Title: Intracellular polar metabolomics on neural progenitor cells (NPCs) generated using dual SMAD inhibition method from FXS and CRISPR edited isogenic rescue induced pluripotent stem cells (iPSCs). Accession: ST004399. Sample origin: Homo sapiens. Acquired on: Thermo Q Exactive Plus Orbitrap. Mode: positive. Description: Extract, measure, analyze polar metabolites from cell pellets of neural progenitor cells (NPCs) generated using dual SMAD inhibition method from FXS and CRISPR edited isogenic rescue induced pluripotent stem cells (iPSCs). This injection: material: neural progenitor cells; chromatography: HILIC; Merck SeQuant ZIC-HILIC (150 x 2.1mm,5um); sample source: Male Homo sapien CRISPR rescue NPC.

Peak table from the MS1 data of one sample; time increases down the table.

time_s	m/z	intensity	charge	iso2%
401	115.465	9.6e4	-	-
401	189.102	7.9e4	-	-
401	252.086	7.2e4	-	-
401	72.045	5.9e4	-	-
402	194.048	4.8e5	-	-
402	138.052	4.7e5	-	-
402	327.158	3.6e5	-	-
402	139.106	3.4e5	-	-
402	140.068	2.9e5	-	-
402	384.143	2.3e5	-	-
402	138.091	2.2e5	-	-
402	294.130	1.9e5	-	-
402	264.191	1.8e5	-	-
402	280.186	1.7e5	-	-
402	149.128	1.6e5	-	-
402	354.168	1.5e5	-	-
402	150.091	1.5e5	-	-
402	207.113	1.5e5	-	-
402	193.133	1.4e5	-	-
402	189.160	1.3e5	-	-
402	94.045	1.2e5	-	-
402	219.105	1.2e5	-	-
402	213.160	1.0e5	-	-
404	91.055	3.5e5	-	-
404	79.042	2.4e5	-	-
404	178.133	1.7e5	-	-
404	268.186	1.6e5	-	-
404	240.588	1.6e5	-	-
404	222.123	1.3e5	-	-
405	116.080	3.8e5	-	-
405	119.049	3.4e5	-	-
405	71.063	1.8e5	-	-
405	365.105	1.2e5	-	-
405	153.139	1.2e5	-	-
405	315.206	1.1e5	-	-
405	186.160	8.4e4	-	-
405	71.072	7.2e4	-	-
406	116.110	5.0e5	-	-
406	126.091	2.3e5	-	-
406	251.054	2.0e5	-	-
406	273.121	1.2e5	-	-
406	158.117	1.2e5	-	-
406	278.248	8.6e4	-	-
408	123.044	6.2e5	-	-
408	198.112	5.8e5	-	-
408	146.117	5.6e5	-	-
408	147.044	3.7e5	-	-
408	241.154	3.7e5	-	-
408	111.044	2.9e5	-	-
408	216.123	2.6e5	-	-
408	162.091	2.4e5	-	-
408	142.086	2.2e5	-	-
408	224.091	1.8e5	-	-
408	191.187	1.6e5	-	-
408	225.144	1.6e5	-	-
408	206.102	1.4e5	-	-
408	196.097	1.4e5	-	-
408	370.163	1.2e5	-	-
408	125.082	1.2e5	-	-
408	82.066	9.7e4	-	-
409	116.084	4.1e5	-	-
409	95.050	1.9e5	-	-
409	226.045	1.9e5	-	-
409	118.065	1.7e5	-	-
409	132.149	1.6e5	-	-
409	247.106	1.5e5	-	-
409	239.160	1.4e5	-	-
409	178.086	1.4e5	-	-
409	236.071	1.3e5	-	-
409	137.082	1.3e5	-	-
409	262.077	9.6e4	-	-
409	121.065	9.3e4	-	-
411	91.055	3.0e5	-	-
411	241.098	1.4e5	-	-
411	316.190	1.1e5	-	-
411	136.056	1.1e5	-	-
411	136.112	1.0e5	-	-
411	168.102	9.5e4	-	-
411	192.102	8.0e4	-	-
411	282.202	7.2e4	-	-
411	147.092	7.2e4	-	-
412	126.066	8.6e4	-	-
412	160.901	7.4e4	-	-
414	156.113	1.9e5	-	-
414	168.149	1.1e5	-	-
414	184.108	9.8e4	-	-
414	182.165	9.6e4	-	-
414	210.076	7.6e4	-	-
415	130.050	2.2e5	-	-
415	147.076	1.8e5	-	-
415	142.106	1.3e5	-	-
415	179.154	1.2e5	-	-
415	182.092	1.2e5	-	-
415	148.087	1.0e5	-	-
415	131.162	9.8e4	-	-
415	246.112	9.4e4	-	-
415	106.100	9.1e4	-	-
415	169.133	8.6e4	-	-
415	103.123	8.2e4	-	-
415	220.133	7.0e4	-	-
415	217.118	6.9e4	-	-
416	201.087	2.3e5	-	-
416	208.108	7.9e4	-	-
418	255.101	2.7e5	-	-
418	116.107	1.6e5	-	-
418	112.112	9.5e4	-	-
418	158.165	9.0e4	-	-
418	163.053	8.6e4	-	-
418	243.134	8.4e4	-	-
418	114.078	8.4e4	-	-
418	116.143	7.8e4	-	-
419	294.202	1.7e5	-	-
419	193.155	1.4e5	-	-
419	233.092	9.2e4	-	-
421	139.018	6.5e5	-	-
421	146.110	4.4e5	-	-
421	229.154	2.6e5	-	-
421	167.154	2.4e5	-	-
421	223.165	1.7e5	-	-
421	122.071	1.4e5	-	-
421	239.248	9.7e4	-	-
421	105.074	9.6e4	-	-
421	165.067	8.0e4	-	-
421	147.149	7.9e4	-	-
421	222.076	7.0e4	-	-
422	146.108	2.0e5	-	-
422	146.133	1.6e5	-	-
422	128.954	1.4e5	-	-
422	166.046	1.1e5	-	-
422	343.234	9.9e4	-	-
422	136.056	9.3e4	-	-
422	248.233	8.8e4	-	-
424	125.038	3.4e5	-	-
424	146.125	3.0e5	-	-
424	147.091	8.9e4	-	-
424	282.119	6.8e4	-	-
424	163.144	6.3e4	-	-
424	218.128	5.1e4	-	-
425	102.092	4.9e5	-	-
425	350.101	3.4e5	-	-
425	103.039	1.4e5	-	-
425	185.165	1.1e5	-	-
425	236.035	1.1e5	-	-
425	160.181	9.6e4	-	-
425	184.144	9.1e4	-	-
425	140.126	9.0e4	-	-
425	183.160	8.3e4	-	-
425	183.080	8.1e4	-	-
425	122.060	7.7e4	-	-
425	72.045	7.7e4	-	-
425	171.153	7.5e4	-	-
425	238.118	7.1e4	-	-
425	150.112	6.4e4	-	-
426	102.128	5.1e5	-	-
426	263.196	3.8e5	-	-
426	155.154	1.5e5	-	-
426	118.134	1.4e5	-	-
426	380.148	1.2e5	-	-
426	304.299	9.4e4	-	-
426	75.057	6.9e4	-	-
426	203.223	6.7e4	-	-
428	97.992	3.6e5	-	-
428	163.109	2.3e5	-	-
428	128.126	8.8e4	-	-
429	173.092	4.4e5	-	-
429	146.101	1.6e5	-	-
429	119.118	1.4e5	-	-
429	810.131	1.2e5	-	-
429	89.071	8.2e4	-	-
429	117.139	5.9e4	-	-
431	141.051	2.9e5	-	-
431	385.128	1.3e5	-	-
431	416.373	1.2e5	-	-
431	166.064	1.1e5	-	-
431	156.149	1.0e5	-	-
431	219.134	6.0e4	-	-
432	164.067	6.4e5	-	-
432	82.014	1.8e5	-	-
432	130.106	1.1e5	-	-
432	275.091	1.0e5	-	-
432	149.107	8.6e4	-	-
432	222.123	8.6e4	-	-
432	235.107	7.8e4	-	-
432	237.123	7.7e4	-	-
432	200.139	7.1e4	-	-
432	176.070	5.9e4	-	-
433	144.066	6.7e5	-	-
433	303.137	4.0e5	-	-
433	91.054	2.0e5	-	-
433	276.066	1.4e5	-	-
433	147.092	8.0e4	-	-
433	170.096	7.5e4	-	-
433	206.129	7.4e4	-	-
435	166.053	3.7e5	-	-
435	136.067	1.0e5	-	-
435	101.017	1.0e5	-	-
435	244.129	9.4e4	-	-
435	182.085	6.9e4	-	-
436	147.022	6.1e5	-	-
436	428.275	1.4e5	-	-
438	261.126	2.1e5	-	-
438	112.095	7.6e4	-	-
438	136.097	7.5e4	-	-
438	122.097	7.1e4	-	-
438	170.065	7.1e4	-	-
438	287.123	6.5e4	-	-
439	150.128	1.7e5	-	-
439	284.197	1.6e5	-	-
439	203.102	1.1e5	-	-
439	217.118	8.1e4	-	-
439	214.126	6.3e4	-	-
441	402.144	1.5e5	-	-
441	118.083	1.4e5	-	-
441	152.082	7.3e4	-	-
441	127.106	6.8e4	-	-
441	169.072	6.7e4	-	-
442	255.101	7.0e5	-	-
442	247.057	6.3e5	-	-
442	344.091	4.0e5	-	-
442	259.092	2.3e5	-	-
442	182.033	2.1e5	-	-
442	212.082	1.6e5	-	-
442	277.199	1.6e5	-	-
442	98.984	1.2e5	-	-
442	253.147	1.0e5	-	-
442	150.091	8.8e4	-	-
442	180.129	6.2e4	-	-
442	186.160	5.9e4	-	-
443	161.165	2.1e5	-	-
443	91.055	2.0e5	-	-
443	118.091	1.5e5	-	-
443	269.039	1.4e5	-	-
443	479.191	1.3e5	-	-
443	127.050	9.8e4	-	-
443	240.142	8.7e4	-	-
443	117.066	7.9e4	-	-
443	333.168	7.8e4	-	-
443	169.134	7.5e4	-	-
445	194.085	3.7e5	-	-
445	192.138	8.4e4	-	-
446	380.166	2.7e5	-	-
446	168.077	2.7e5	-	-
446	384.149	1.0e5	-	-
446	241.032	9.1e4	-	-
446	222.097	8.8e4	-	-
446	80.948	8.5e4	-	-
446	164.057	6.6e4	-	-
446	163.098	5.5e4	-	-
448	158.154	4.2e5	-	-
448	240.109	8.4e4	-	-
449	262.128	3.0e5	-	-
449	230.186	2.5e5	-	-
449	195.122	1.3e5	-	-
451	267.137	5.0e5	-	-
451	236.150	1.2e5	-	-
451	287.059	9.6e4	-	-
451	94.045	9.5e4	-	-
452	138.055	1.9e5	-	-
452	183.086	1.7e5	-	-
452	129.055	1.4e5	-	-
452	147.065	1.1e5	-	-
452	304.086	1.0e5	-	-
452	266.123	5.9e4	-	-
453	91.055	2.9e5	-	-
453	214.098	2.7e5	-	-
453	212.105	2.3e5	-	-
453	212.103	2.1e5	-	-
453	165.076	1.6e5	-	-
453	322.106	1.3e5	-	-
453	194.010	1.2e5	-	-
453	605.062	9.1e4	-	-
453	190.086	6.7e4	-	-
453	152.107	6.6e4	-	-
455	179.040	5.1e5	-	-
455	285.047	4.7e5	-	-
455	391.053	3.0e5	-	-
455	442.059	2.7e5	-	-
455	183.076	1.5e5	-	-
455	158.981	1.4e5	-	-
455	181.037	1.4e5	-	-
455	119.049	1.2e5	-	-
455	721.054	9.5e4	-	-
455	324.130	9.0e4	-	-
455	196.007	8.8e4	-	-
455	554.056	8.2e4	-	-
455	169.061	7.5e4	-	-
455	160.076	6.7e4	-	-
455	99.044	6.5e4	-	-
455	81.034	6.4e4	-	-
456	499.056	6.9e5	-	-
456	444.056	6.7e5	-	-
456	448.050	5.3e5	-	-
456	501.053	5.2e5	-	-
456	497.059	5.0e5	-	-
456	336.053	5.0e5	-	-
456	177.043	4.8e5	-	-
456	709.072	4.7e5	-	-
456	717.060	4.6e5	-	-
456	156.984	3.9e5	-	-
456	342.044	3.1e5	-	-
456	393.050	3.1e5	-	-
456	287.044	3.0e5	-	-
456	283.049	3.0e5	-	-
456	503.051	2.9e5	-	-
456	450.047	2.2e5	-	-
456	719.057	2.1e5	-	-
456	395.047	1.8e5	-	-
456	389.056	1.6e5	-	-
456	552.059	1.3e5	-	-
456	607.059	1.0e5	-	-
456	289.041	1.0e5	-	-
456	195.076	8.5e4	-	-
456	145.049	7.8e4	-	-
456	232.082	7.8e4	-	-
456	192.087	6.3e4	-	-
458	198.010	2.8e5	-	-
458	495.062	1.7e5	-	-
458	213.094	1.7e5	-	-
458	707.075	1.0e5	-	-
458	200.007	1.0e5	-	-
458	154.980	9.5e4	-	-
459	274.092	3.7e5	-	-
459	154.050	1.5e5	-	-
459	152.983	1.1e5	-	-
459	145.063	9.7e4	-	-
459	212.109	9.3e4	-	-
459	346.124	8.1e4	-	-
459	157.061	7.4e4	-	-
459	113.035	6.6e4	-	-
461	137.046	5.7e5	-	-
461	180.087	2.6e5	-	-
461	174.087	1.4e5	-	-
461	215.094	1.2e5	-	-
461	160.061	8.4e4	-	-
461	246.097	6.3e4	-	-
461	194.081	6.2e4	-	-
461	214.107	5.9e4	-	-
461	223.074	5.4e4	-	-
462	205.068	4.2e5	-	-
462	268.092	2.6e5	-	-
462	212.087	2.0e5	-	-
462	141.006	1.9e5	-	-
462	195.080	1.9e5	-	-
462	161.092	1.8e5	-	-
462	292.102	1.4e5	-	-
462	164.092	1.3e5	-	-
462	184.030	1.1e5	-	-
462	222.116	1.1e5	-	-
462	201.160	9.3e4	-	-
462	383.217	7.1e4	-	-
462	85.029	6.6e4	-	-
463	247.140	2.6e5	-	-
463	349.117	2.5e5	-	-
463	220.118	1.1e5	-	-
463	177.066	1.1e5	-	-
463	225.087	1.1e5	-	-
463	348.070	9.1e4	-	-
465	332.331	4.8e5	-	-
465	231.134	4.0e5	-	-
465	204.123	3.5e5	-	-
465	268.118	2.7e5	-	-
465	101.108	2.6e5	-	-
465	380.112	2.4e5	-	-
465	284.196	1.4e5	-	-
465	260.171	1.3e5	-	-
465	248.077	1.1e5	-	-
465	282.119	9.1e4	-	-
465	207.076	8.8e4	-	-
465	203.081	8.7e4	-	-
465	220.133	8.3e4	-	-
465	143.004	7.9e4	-	-
465	186.160	7.7e4	-	-
465	202.127	7.5e4	-	-
465	268.080	6.7e4	-	-
465	147.055	6.6e4	-	-
465	128.126	5.8e4	-	-
465	135.055	5.8e4	-	-
466	263.074	2.4e5	-	-
466	416.373	1.1e5	-	-
466	332.095	9.2e4	-	-
468	153.102	3.4e5	-	-
468	164.029	3.0e5	-	-
468	228.086	1.9e5	-	-
468	118.082	1.6e5	-	-
468	428.275	1.3e5	-	-
468	192.065	1.2e5	-	-
468	328.114	1.2e5	-	-
468	161.128	1.2e5	-	-
468	174.076	9.4e4	-	-
468	137.107	9.4e4	-	-
468	114.078	9.1e4	-	-
468	75.058	8.7e4	-	-
468	154.072	8.5e4	-	-
468	140.034	8.0e4	-	-
468	235.107	7.7e4	-	-
468	130.106	7.6e4	-	-
468	218.081	7.5e4	-	-
468	91.095	7.5e4	-	-
468	168.102	7.3e4	-	-
468	177.095	7.2e4	-	-
